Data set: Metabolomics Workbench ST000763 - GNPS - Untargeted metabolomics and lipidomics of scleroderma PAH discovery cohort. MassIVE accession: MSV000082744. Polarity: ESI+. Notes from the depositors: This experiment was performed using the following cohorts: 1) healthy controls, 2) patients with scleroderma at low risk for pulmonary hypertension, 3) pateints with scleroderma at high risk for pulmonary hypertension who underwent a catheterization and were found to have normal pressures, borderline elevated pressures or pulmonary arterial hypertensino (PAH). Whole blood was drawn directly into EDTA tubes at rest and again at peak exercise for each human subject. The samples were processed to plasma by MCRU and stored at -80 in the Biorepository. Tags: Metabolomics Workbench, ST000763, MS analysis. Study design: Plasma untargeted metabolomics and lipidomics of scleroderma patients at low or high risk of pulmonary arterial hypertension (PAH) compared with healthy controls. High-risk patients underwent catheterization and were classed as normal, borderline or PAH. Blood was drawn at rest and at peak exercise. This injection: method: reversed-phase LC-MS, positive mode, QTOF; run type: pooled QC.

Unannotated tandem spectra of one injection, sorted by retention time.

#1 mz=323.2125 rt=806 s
<peaks>
323.213:100
281.196:4
281.153:3
278.910:2
264.126:2
263.983:3
262.982:85
240.168:6
240.147:7
239.149:4
236.143:4
222.125:6
219.128:3
219.091:3
219.035:2
203.019:2
197.127:4
180.979:2
180.078:3
159.070:3
159.034:6
158.967:3
138.030:2
127.087:4
104.993:14
98.976:3
88.114:6
84.082:4
</peaks>

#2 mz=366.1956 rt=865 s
<peaks>
366.201:38
331.251:3
324.193:4
283.137:2
282.185:3
279.094:100
223.108:6
201.047:10
181.063:3
88.113:50
</peaks>

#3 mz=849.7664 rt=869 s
<peaks>
849.774:100
846.939:2
832.747:2
790.614:1
790.546:1
789.933:1
789.808:1
789.735:1
789.626:2
762.603:3
762.576:1
724.386:1
724.339:2
667.465:1
604.530:3
578.523:9
578.496:1
577.521:5
576.504:20
575.508:7
552.510:5
551.514:1
551.500:2
550.492:15
549.489:8
547.479:1
239.239:1
184.072:1
</peaks>

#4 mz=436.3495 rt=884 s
<peaks>
419.319:16
401.298:2
391.284:100
353.216:8
353.189:5
349.227:4
349.187:4
337.222:2
309.236:5
279.158:15
271.975:7
261.148:6
252.127:3
167.034:12
149.023:93
127.088:3
113.132:4
102.128:2
100.114:4
88.113:15
71.087:4
57.072:2
</peaks>

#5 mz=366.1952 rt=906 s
<peaks>
366.200:40
331.249:3
324.195:3
282.183:3
279.093:100
223.107:5
201.047:11
181.060:2
88.113:52
</peaks>

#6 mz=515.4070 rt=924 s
<peaks>
515.413:100
455.223:36
437.212:14
432.207:1
414.267:4
413.260:4
329.215:30
263.050:1
161.027:2
143.015:24
125.109:1
116.145:2
115.021:3
102.125:1
100.111:1
89.007:3
88.113:9
55.021:3
</peaks>

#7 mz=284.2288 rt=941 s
<peaks>
284.232:72
267.194:5
267.150:6
267.115:3
266.190:5
266.153:4
249.186:3
242.150:6
239.147:9
225.156:4
225.121:8
224.138:4
224.042:3
224.017:3
201.160:6
199.180:14
198.158:3
197.134:10
183.113:7
179.994:5
165.002:4
155.083:5
143.154:3
127.088:4
114.961:4
100.112:5
88.113:100
84.081:4
</peaks>

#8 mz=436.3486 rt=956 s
<peaks>
436.342:100
419.338:1
419.318:8
391.286:52
383.326:2
353.205:9
349.216:2
349.188:1
348.040:2
335.172:1
316.006:2
293.174:2
279.161:8
275.163:1
271.981:1
263.052:4
261.149:3
167.034:10
149.024:48
127.086:2
113.134:2
102.130:2
100.114:2
88.113:7
84.082:2
71.087:2
</peaks>

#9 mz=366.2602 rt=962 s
<peaks>
331.256:3
324.190:4
282.181:3
279.094:100
223.108:6
201.046:10
181.061:2
88.113:59
</peaks>

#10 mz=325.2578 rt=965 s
<peaks>
325.260:77
308.261:6
308.163:2
283.171:9
283.148:2
266.186:7
265.154:2
264.988:16
242.187:16
242.152:3
242.108:3
238.155:20
224.173:2
224.139:3
224.106:7
223.106:16
221.004:2
210.162:3
208.171:4
196.143:8
196.108:2
181.058:5
139.015:4
127.085:5
102.129:2
88.113:100
85.041:2
84.082:7
</peaks>

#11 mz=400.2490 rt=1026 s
<peaks>
400.251:68
383.274:6
382.321:2
339.974:6
271.153:3
88.113:100
88.077:8
74.098:5
</peaks>

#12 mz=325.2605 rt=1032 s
<peaks>
325.260:63
308.263:4
283.180:5
283.163:6
283.133:5
266.187:6
266.151:4
265.981:4
265.038:4
265.007:4
264.989:12
242.185:13
240.170:4
238.158:17
224.174:5
223.107:22
222.976:4
220.975:3
208.169:5
196.142:6
196.106:4
182.127:3
181.061:5
171.144:4
137.069:4
127.088:5
88.113:100
84.081:7
</peaks>

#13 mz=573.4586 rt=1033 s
<peaks>
573.466:100
571.626:1
556.410:1
556.300:1
538.329:1
513.738:1
513.259:1
513.192:2
513.164:2
513.095:1
490.286:1
486.295:2
472.290:1
472.227:1
469.019:1
455.224:2
455.199:1
453.196:3
415.266:2
414.265:1
409.211:1
289.137:1
261.117:1
183.185:1
128.954:1
100.114:1
88.113:1
59.063:21
</peaks>

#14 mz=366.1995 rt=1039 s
<peaks>
366.201:36
331.252:3
324.195:3
282.180:3
279.093:100
263.017:2
223.109:4
201.046:9
88.113:51
</peaks>

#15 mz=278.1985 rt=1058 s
<peaks>
218.070:13
218.035:5
158.013:100
98.976:38
</peaks>

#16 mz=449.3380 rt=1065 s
<peaks>
449.338:100
389.023:1
366.219:1
366.181:2
362.212:2
350.341:3
59.063:50
</peaks>

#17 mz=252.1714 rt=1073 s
<peaks>
252.170:90
235.169:64
235.152:12
211.109:7
210.159:62
210.138:12
210.117:9
193.138:2
193.098:9
169.097:2
169.087:6
168.112:100
168.075:21
151.085:32
150.025:20
149.026:10
127.052:5
126.068:66
125.063:7
111.057:3
109.042:22
108.054:7
102.128:38
88.116:2
88.110:12
84.084:6
68.014:4
</peaks>

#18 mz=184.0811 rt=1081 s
<peaks>
184.083:23
167.072:6
161.065:3
143.056:43
143.019:5
142.978:3
142.096:6
142.059:3
127.085:7
125.106:4
124.026:57
111.005:2
101.954:3
101.109:51
101.068:3
101.009:41
100.114:3
99.061:3
84.084:23
83.087:2
82.999:100
59.064:8
</peaks>

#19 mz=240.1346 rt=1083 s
<peaks>
240.135:100
223.115:4
223.095:3
198.158:2
198.126:6
198.091:7
197.093:2
195.123:5
181.097:4
180.978:9
180.112:2
171.115:2
171.081:2
158.010:2
157.978:2
157.095:2
156.076:3
155.115:2
155.044:2
153.102:3
149.023:3
139.045:2
133.088:2
127.086:54
102.095:2
85.084:2
85.041:26
84.082:4
</peaks>

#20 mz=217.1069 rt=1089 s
<peaks>
217.104:100
200.139:4
198.968:4
175.129:3
173.084:19
172.957:4
160.091:4
158.942:6
158.095:3
158.012:41
157.096:3
157.017:29
156.928:6
155.075:3
129.069:4
128.058:4
118.085:26
115.962:8
114.919:7
100.114:4
100.078:6
98.976:90
97.994:4
88.110:3
88.078:6
59.062:6
55.059:3
54.988:8
</peaks>

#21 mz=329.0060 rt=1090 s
<peaks>
329.005:84
312.227:3
312.155:11
311.211:5
287.193:3
284.917:5
284.164:6
270.145:13
269.189:3
269.140:4
269.018:4
268.998:3
252.995:39
250.997:15
242.155:6
228.091:6
186.113:4
183.076:5
180.983:3
176.987:22
174.992:38
162.931:4
127.088:3
101.112:4
100.113:9
98.985:100
88.111:5
59.062:5
</peaks>

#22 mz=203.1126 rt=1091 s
<peaks>
203.111:43
186.113:3
185.093:7
173.105:3
173.061:3
161.963:9
161.094:5
161.067:3
151.073:4
144.072:6
144.053:3
143.077:3
143.056:100
143.016:32
142.977:3
141.077:3
125.027:2
111.007:6
102.967:4
102.091:4
101.970:2
101.953:8
101.009:81
98.099:2
84.005:3
82.999:93
</peaks>

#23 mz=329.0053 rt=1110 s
<peaks>
329.007:100
312.189:4
312.163:4
312.146:7
311.195:6
310.893:3
292.872:4
270.146:11
269.187:3
262.987:4
252.998:42
250.999:21
247.011:3
200.097:3
181.060:2
180.985:3
176.990:19
174.991:43
165.040:4
162.933:4
152.059:2
139.016:3
102.129:3
100.112:5
98.985:87
88.114:3
80.976:3
59.062:6
</peaks>

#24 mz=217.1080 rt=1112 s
<peaks>
200.093:8
175.133:4
175.083:4
173.082:10
172.960:10
158.948:3
158.098:4
158.077:4
158.013:51
157.030:3
157.015:18
156.928:3
155.073:5
128.067:5
118.087:28
115.966:3
115.955:9
114.922:14
112.923:3
111.044:8
100.115:12
98.976:100
97.991:4
88.117:5
83.049:4
74.935:6
71.960:5
54.987:6
</peaks>

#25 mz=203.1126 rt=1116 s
<peaks>
203.113:34
186.072:2
185.083:4
173.103:7
162.034:4
162.004:6
161.973:3
161.091:6
161.071:2
144.063:3
143.085:3
143.055:100
143.020:25
142.033:3
128.953:6
125.024:9
119.019:3
105.068:2
102.968:4
102.094:3
101.974:3
101.949:3
101.009:71
100.973:3
100.107:3
98.095:5
82.999:95
60.045:2
</peaks>
